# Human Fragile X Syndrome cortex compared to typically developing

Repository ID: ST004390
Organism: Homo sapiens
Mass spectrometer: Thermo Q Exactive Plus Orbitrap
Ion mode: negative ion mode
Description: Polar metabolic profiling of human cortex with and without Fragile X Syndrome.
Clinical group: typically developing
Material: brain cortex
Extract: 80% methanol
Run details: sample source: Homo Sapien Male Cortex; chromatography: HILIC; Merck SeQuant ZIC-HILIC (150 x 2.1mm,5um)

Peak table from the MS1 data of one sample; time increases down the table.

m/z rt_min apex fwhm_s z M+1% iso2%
402.134 5.40 2.9e4 3 - - -
287.990 5.42 2.6e5 23 - - -
131.035 5.42 2.0e5 13 - - -
205.065 5.42 1.2e5 24 - - -
172.957 5.42 1.2e5 26 - - -
372.105 5.42 8.7e4 17 - - -
247.045 5.42 6.7e4 19 - - -
272.980 5.42 6.5e4 16 - - -
213.078 5.42 5.7e4 10 - - -
258.921 5.42 5.7e4 16 - - -
220.179 5.42 5.5e4 4 - - -
242.221 5.42 4.5e4 4 - - -
294.179 5.42 4.2e4 53 - - -
327.181 5.42 3.7e4 4 - - -
283.192 5.42 3.4e4 4 - - -
583.115 5.43 5.5e4 11 1 23 -
145.051 5.44 2.7e5 8 - - -
425.094 5.44 2.6e5 13 1 18 -
230.114 5.44 1.6e5 44 - - -
171.067 5.44 1.3e5 11 - - -
290.983 5.44 7.0e4 22 - - -
133.030 5.44 6.5e4 11 - - -
74.992 5.44 5.4e4 11 - - -
288.108 5.44 5.0e4 11 - - -
242.104 5.44 5.0e4 4 - - -
227.086 5.44 4.3e4 24 - - -
441.068 5.44 4.2e4 10 1 18 22
255.223 5.44 4.2e4 4 - - -
257.089 5.44 4.2e4 7 - - -
348.953 5.45 6.2e4 26 - - -
315.101 5.45 4.1e4 21 - - -
366.964 5.45 3.2e4 21 - - -
286.056 5.47 2.3e5 10 - - -
237.088 5.47 2.0e5 30 1 18 -
188.048 5.47 1.5e5 9 - - -
364.095 5.47 9.4e4 14 - - -
114.023 5.47 9.0e4 27 - - -
447.076 5.47 6.3e4 7 - - -
229.052 5.47 4.8e4 4 - - -
386.132 5.47 4.7e4 11 - - -
